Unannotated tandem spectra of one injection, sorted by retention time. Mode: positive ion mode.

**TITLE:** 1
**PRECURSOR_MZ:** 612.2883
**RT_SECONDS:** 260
#m/e,height (%)
612.2900,100
594.2795,12
595.2908,6
574.2249,5
256.0158,4
552.2114,4
589.2821,4
593.2606,3
556.2167,3
557.2264,3
//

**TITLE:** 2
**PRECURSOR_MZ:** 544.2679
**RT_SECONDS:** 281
#m/e,height (%)
544.2670,100
253.1970,4
518.2007,2
126.0219,2
399.3304,2
520.2487,2
539.2519,2
141.0757,2
225.1654,2
538.2617,2
//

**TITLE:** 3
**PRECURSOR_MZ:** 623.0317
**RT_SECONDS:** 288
#m/e,height (%)
540.0057,100
623.0323,94
477.9890,38
558.0169,31
393.9702,22
475.9934,21
455.9878,18
413.9761,14
415.9723,13
541.0089,12
//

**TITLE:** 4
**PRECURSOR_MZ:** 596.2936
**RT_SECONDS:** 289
#m/e,height (%)
596.2927,100
578.2773,8
560.2664,4
579.2905,4
594.2731,2
542.2527,2
545.3147,2
148.0064,2
184.0718,2
562.3189,2
//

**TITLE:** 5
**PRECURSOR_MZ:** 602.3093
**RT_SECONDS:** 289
#m/e,height (%)
602.3076,100
600.3033,11
431.2628,9
596.3412,7
540.2846,6
509.3072,6
161.1286,6
599.2905,5
427.1924,5
515.2385,5
//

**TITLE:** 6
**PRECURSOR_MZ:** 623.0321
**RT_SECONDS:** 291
#m/e,height (%)
623.0320,100
540.0059,99
477.9898,35
558.0155,30
393.9704,21
475.9935,20
455.9873,17
413.9771,13
415.9723,13
541.0076,11
//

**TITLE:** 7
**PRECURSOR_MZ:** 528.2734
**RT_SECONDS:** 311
#m/e,height (%)
528.2709,100
105.0715,6
113.0647,6
161.1388,5
285.1405,5
422.3118,5
//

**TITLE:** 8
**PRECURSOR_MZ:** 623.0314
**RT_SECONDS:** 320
#m/e,height (%)
623.0316,100
540.0054,99
477.9891,38
558.0163,32
393.9713,24
475.9944,23
455.9869,20
413.9762,14
415.9723,14
541.0084,12
//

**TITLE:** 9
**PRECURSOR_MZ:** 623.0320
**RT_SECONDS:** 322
#m/e,height (%)
540.0057,100
623.0318,88
477.9892,36
558.0166,32
475.9948,22
455.9867,20
393.9717,20
415.9712,14
413.9768,14
331.9551,11
//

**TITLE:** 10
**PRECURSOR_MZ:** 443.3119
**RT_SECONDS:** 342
#m/e,height (%)
443.3150,100
188.0759,5
335.1642,4
//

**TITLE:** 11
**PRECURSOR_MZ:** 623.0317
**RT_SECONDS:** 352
#m/e,height (%)
623.0327,100
540.0062,89
477.9890,34
558.0160,32
393.9706,20
475.9938,19
455.9874,16
415.9728,12
413.9773,12
541.0088,11
//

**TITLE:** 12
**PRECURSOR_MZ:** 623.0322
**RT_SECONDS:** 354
#m/e,height (%)
540.0060,100
623.0319,94
477.9897,36
558.0159,36
393.9706,23
475.9933,20
455.9874,18
415.9721,16
413.9774,14
541.0078,12
//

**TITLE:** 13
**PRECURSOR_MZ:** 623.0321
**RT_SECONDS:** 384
#m/e,height (%)
540.0062,100
623.0328,98
477.9898,38
558.0159,34
393.9697,25
475.9929,20
455.9876,17
413.9770,15
415.9734,12
541.0113,12
//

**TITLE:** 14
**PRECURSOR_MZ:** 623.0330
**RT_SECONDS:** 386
#m/e,height (%)
540.0060,100
623.0319,100
477.9895,42
558.0159,33
475.9930,22
393.9711,21
455.9881,19
415.9720,16
413.9751,16
541.0081,13
//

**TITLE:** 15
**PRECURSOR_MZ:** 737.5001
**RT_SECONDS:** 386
#m/e,height (%)
737.5010,100
184.0703,12
375.0735,4
622.0346,4
301.0469,3
//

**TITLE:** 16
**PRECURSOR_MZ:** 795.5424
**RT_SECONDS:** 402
#m/e,height (%)
795.5441,100
184.0748,15
164.9277,6
712.9263,5
419.2133,5
712.1337,4
713.9168,4
//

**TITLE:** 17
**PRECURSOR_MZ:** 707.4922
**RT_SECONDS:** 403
#m/e,height (%)
707.4882,100
184.0737,3
133.0831,2
645.0222,1
135.0069,1
144.9362,1
162.0773,1
705.9647,1
165.0927,1
349.2386,1
//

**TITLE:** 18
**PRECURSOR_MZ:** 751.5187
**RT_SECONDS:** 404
#m/e,height (%)
751.5167,100
184.0734,5
731.9145,2
540.0121,2
293.1504,2
334.2141,2
529.9171,2
//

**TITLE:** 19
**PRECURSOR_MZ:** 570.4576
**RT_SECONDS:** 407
#m/e,height (%)
133.0859,100
371.2302,55
177.1121,45
531.2607,31
327.2001,21
372.2263,14
221.1394,12
532.2564,10
134.0886,10
509.2786,9
//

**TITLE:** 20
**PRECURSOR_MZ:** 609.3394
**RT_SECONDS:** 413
#m/e,height (%)
609.3368,100
207.0988,2
434.1630,2
509.2851,2
107.0929,2
607.4113,2
//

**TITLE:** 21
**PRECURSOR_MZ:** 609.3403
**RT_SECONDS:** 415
#m/e,height (%)
609.3382,100
306.9992,4
105.0694,4
375.2169,4
279.1139,4
//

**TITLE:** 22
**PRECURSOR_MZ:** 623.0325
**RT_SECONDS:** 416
#m/e,height (%)
623.0322,100
540.0064,100
477.9908,35
558.0173,35
475.9927,23
393.9714,21
455.9873,20
331.9529,15
415.9729,13
413.9769,13
//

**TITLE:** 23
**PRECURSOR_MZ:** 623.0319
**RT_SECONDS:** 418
#m/e,height (%)
540.0056,100
623.0316,98
477.9889,38
558.0176,33
475.9930,24
393.9694,22
455.9858,20
413.9767,17
415.9717,13
541.0085,11
//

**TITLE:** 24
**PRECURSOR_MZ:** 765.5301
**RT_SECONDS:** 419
#m/e,height (%)
765.5369,100
184.0739,29
265.0103,5
//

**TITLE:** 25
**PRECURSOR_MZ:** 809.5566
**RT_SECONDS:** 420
#m/e,height (%)
184.0734,100
809.5581,44
185.0778,9
627.5222,5
622.0265,5
//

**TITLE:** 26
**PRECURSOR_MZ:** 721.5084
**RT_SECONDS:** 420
#m/e,height (%)
721.5082,100
184.0704,7
155.0894,2
240.1654,2
512.8922,2
//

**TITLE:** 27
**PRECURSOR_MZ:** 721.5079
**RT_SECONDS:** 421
#m/e,height (%)
721.5064,100
184.0742,5
133.1031,2
185.0843,1
466.1212,1
236.1185,1
//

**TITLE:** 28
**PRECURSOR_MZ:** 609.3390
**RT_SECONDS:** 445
#m/e,height (%)
609.3385,100
221.1210,3
607.3221,3
194.1185,3
184.0705,3
264.2686,3
//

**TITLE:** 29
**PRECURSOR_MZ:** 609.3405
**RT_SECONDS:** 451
#m/e,height (%)
609.3397,100
198.0779,3
213.0176,3
178.1320,3
//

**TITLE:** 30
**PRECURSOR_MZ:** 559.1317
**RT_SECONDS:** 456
#m/e,height (%)
559.1332,100
301.0566,12
227.0423,9
223.0633,9
225.0616,8
357.0629,8
285.0105,8
299.0603,7
300.0641,6
287.0020,6
//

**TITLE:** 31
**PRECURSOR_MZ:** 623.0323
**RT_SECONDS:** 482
#m/e,height (%)
540.0063,100
623.0322,94
477.9894,43
558.0162,30
475.9923,25
393.9701,22
455.9898,16
415.9722,15
413.9764,14
331.9533,12
//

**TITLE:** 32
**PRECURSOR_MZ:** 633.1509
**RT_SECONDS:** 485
#m/e,height (%)
633.1500,100
357.0725,26
301.0600,15
223.0637,11
300.0587,11
358.0703,11
355.0661,9
299.0589,9
285.0114,8
356.0699,8
//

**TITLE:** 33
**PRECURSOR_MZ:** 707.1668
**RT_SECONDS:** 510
#m/e,height (%)
707.1672,100
357.0692,22
355.0725,16
223.0635,13
361.0276,12
359.0264,11
301.0595,10
225.0626,9
299.0602,9
356.0684,9
//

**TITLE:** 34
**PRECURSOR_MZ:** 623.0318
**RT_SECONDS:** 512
#m/e,height (%)
540.0059,100
623.0319,93
477.9897,37
558.0157,30
393.9716,21
455.9882,21
475.9939,20
413.9778,13
415.9720,12
541.0089,10
//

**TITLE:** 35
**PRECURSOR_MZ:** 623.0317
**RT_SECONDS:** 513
#m/e,height (%)
623.0325,100
540.0065,96
477.9892,41
558.0178,32
475.9944,24
393.9701,23
455.9886,21
413.9781,16
415.9726,14
331.9528,13
//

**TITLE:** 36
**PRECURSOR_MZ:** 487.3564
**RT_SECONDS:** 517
#m/e,height (%)
277.1229,100
319.1664,21
278.1242,19
320.1740,5
279.1361,4
//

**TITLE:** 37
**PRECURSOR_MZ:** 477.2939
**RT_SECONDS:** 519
#m/e,height (%)
253.0419,100
309.1043,66
365.1687,22
271.0504,17
254.0479,15
310.1099,10
366.1700,8
327.1172,5
//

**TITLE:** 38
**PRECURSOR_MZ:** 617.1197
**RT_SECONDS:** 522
#m/e,height (%)
617.1158,100
539.9963,26
227.0412,17
226.0534,15
299.0582,15
287.0050,13
225.0451,11
558.0050,11
223.0694,11
301.0591,10
//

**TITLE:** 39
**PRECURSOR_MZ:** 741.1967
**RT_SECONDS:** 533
#m/e,height (%)
299.0627,100
359.0285,66
167.0542,51
239.0952,30
300.0603,24
225.0421,23
344.9743,16
301.0598,15
429.0895,12
281.0483,10
//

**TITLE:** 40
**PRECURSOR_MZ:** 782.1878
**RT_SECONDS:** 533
#m/e,height (%)
782.1868,100
184.0730,40
357.0721,28
356.0695,18
299.0599,18
301.0620,17
223.0635,14
372.1020,14
285.0090,13
361.0275,11
//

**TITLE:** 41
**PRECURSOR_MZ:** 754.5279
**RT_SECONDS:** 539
#m/e,height (%)
462.2656,100
337.2555,56
463.2737,30
208.0620,29
184.0711,29
227.1406,26
319.2400,26
199.1471,20
209.1339,16
159.1159,14
//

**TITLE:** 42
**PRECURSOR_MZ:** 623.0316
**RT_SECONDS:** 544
#m/e,height (%)
623.0315,100
540.0059,99
477.9890,43
558.0162,35
475.9930,23
393.9710,22
455.9862,19
415.9729,15
413.9770,13
331.9545,11
//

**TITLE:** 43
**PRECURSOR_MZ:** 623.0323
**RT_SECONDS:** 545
#m/e,height (%)
540.0051,100
623.0323,93
477.9886,39
558.0162,34
393.9702,21
455.9865,18
475.9933,18
413.9768,16
415.9720,13
541.0093,11
//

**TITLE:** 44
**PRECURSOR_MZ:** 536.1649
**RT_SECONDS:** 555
#m/e,height (%)
299.0625,100
167.0557,45
300.0637,25
282.2793,21
344.9775,18
301.0580,15
359.0299,13
415.0386,13
281.0531,12
239.0952,12
//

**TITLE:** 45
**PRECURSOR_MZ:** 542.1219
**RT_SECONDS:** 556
#m/e,height (%)
542.1216,100
301.0584,13
539.4593,9
302.0602,9
227.0395,7
167.0569,6
303.0553,6
281.0483,6
540.4420,5
283.2858,5
//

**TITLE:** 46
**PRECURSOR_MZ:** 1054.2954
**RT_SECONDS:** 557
#m/e,height (%)
355.0709,100
239.0951,89
299.0634,76
359.0296,51
167.0551,47
225.0423,41
300.0636,40
356.0693,37
415.0404,33
240.0897,26
//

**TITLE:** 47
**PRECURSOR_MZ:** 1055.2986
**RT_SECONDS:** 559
#m/e,height (%)
355.0692,100
239.0953,79
299.0605,66
429.0852,36
356.0710,34
300.0578,26
359.0293,26
415.0331,20
373.0788,19
357.0703,17
//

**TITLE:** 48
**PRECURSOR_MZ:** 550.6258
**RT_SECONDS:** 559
#m/e,height (%)
550.6306,100
305.1372,14
296.2611,11
494.0029,6
298.3460,6
175.1436,6
281.3016,6
311.2112,5
268.2903,5
433.4260,5
//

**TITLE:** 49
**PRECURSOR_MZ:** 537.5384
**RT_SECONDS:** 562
#m/e,height (%)
282.2792,100
283.2815,24
264.2681,17
299.3047,16
281.2985,11
309.1133,5
280.2645,5
253.0388,5
265.2702,4
365.1590,4
//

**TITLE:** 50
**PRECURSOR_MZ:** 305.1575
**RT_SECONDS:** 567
#m/e,height (%)
305.1558,100
212.2365,13
266.0876,7
155.9369,6
138.0932,6
//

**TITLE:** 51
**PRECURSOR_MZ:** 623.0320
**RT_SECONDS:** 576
#m/e,height (%)
540.0057,100
623.0323,99
477.9897,39
558.0162,32
475.9922,22
393.9702,21
455.9875,20
413.9771,15
415.9729,14
541.0082,14
//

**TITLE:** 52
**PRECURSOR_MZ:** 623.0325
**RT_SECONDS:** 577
#m/e,height (%)
540.0065,100
623.0312,93
477.9908,39
558.0167,34
475.9928,22
393.9703,22
455.9871,21
413.9758,15
415.9721,13
541.0088,12
//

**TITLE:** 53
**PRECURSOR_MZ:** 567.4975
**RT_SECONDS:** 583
#m/e,height (%)
567.4943,100
282.2807,71
310.3126,63
299.3103,21
311.3159,16
283.2875,16
309.3225,12
327.3356,12
281.2914,7
263.2425,6
//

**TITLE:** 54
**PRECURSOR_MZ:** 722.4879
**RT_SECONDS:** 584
#m/e,height (%)
551.3284,100
495.2643,97
607.3893,88
663.4536,45
552.3331,42
685.4354,39
608.3945,34
496.2688,30
664.4561,23
439.2042,19
//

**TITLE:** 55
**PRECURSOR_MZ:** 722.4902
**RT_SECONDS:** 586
#m/e,height (%)
551.3278,100
495.2650,83
607.3907,80
663.4539,40
552.3325,33
608.3939,31
496.2696,26
685.4356,24
664.4570,17
439.2027,16
//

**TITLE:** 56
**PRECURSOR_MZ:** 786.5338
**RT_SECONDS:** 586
#m/e,height (%)
124.0870,100
551.3273,45
607.3909,40
495.2649,35
663.4561,23
608.3949,17
552.3289,16
496.2710,12
664.4572,12
125.0813,8
//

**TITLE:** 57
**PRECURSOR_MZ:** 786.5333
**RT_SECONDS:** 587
#m/e,height (%)
124.0868,100
551.3273,46
607.3916,35
495.2624,31
125.0843,19
552.3300,19
608.3931,17
663.4540,16
496.2688,10
184.0750,10
//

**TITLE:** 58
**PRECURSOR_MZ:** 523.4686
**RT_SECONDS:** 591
#m/e,height (%)
523.4655,100
298.3530,8
268.2719,7
521.3315,5
299.3549,5
185.0454,5
//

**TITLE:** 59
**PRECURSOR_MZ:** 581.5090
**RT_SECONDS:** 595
#m/e,height (%)
581.5132,100
195.1266,7
282.2869,7
519.4567,6
296.2614,6
111.0820,5
211.0921,5
578.6636,5
323.3103,5
324.2930,5
//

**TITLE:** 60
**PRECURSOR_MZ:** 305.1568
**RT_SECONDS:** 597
#m/e,height (%)
305.1593,100
209.8981,7
134.9708,6
275.9200,6
212.2505,6
178.0490,6
222.0280,6
228.9095,5
//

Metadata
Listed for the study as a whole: Alouatta sara, Amazona leucocephala, apteryx mantelli, Arapaima gigas
MS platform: maXis
Method: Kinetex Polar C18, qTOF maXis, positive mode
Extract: methanol, 6x diluted
Dataset: FB-IIN-GNPS Bile acids animal extracts 88 pos
Keywords: bile acids, animal extract
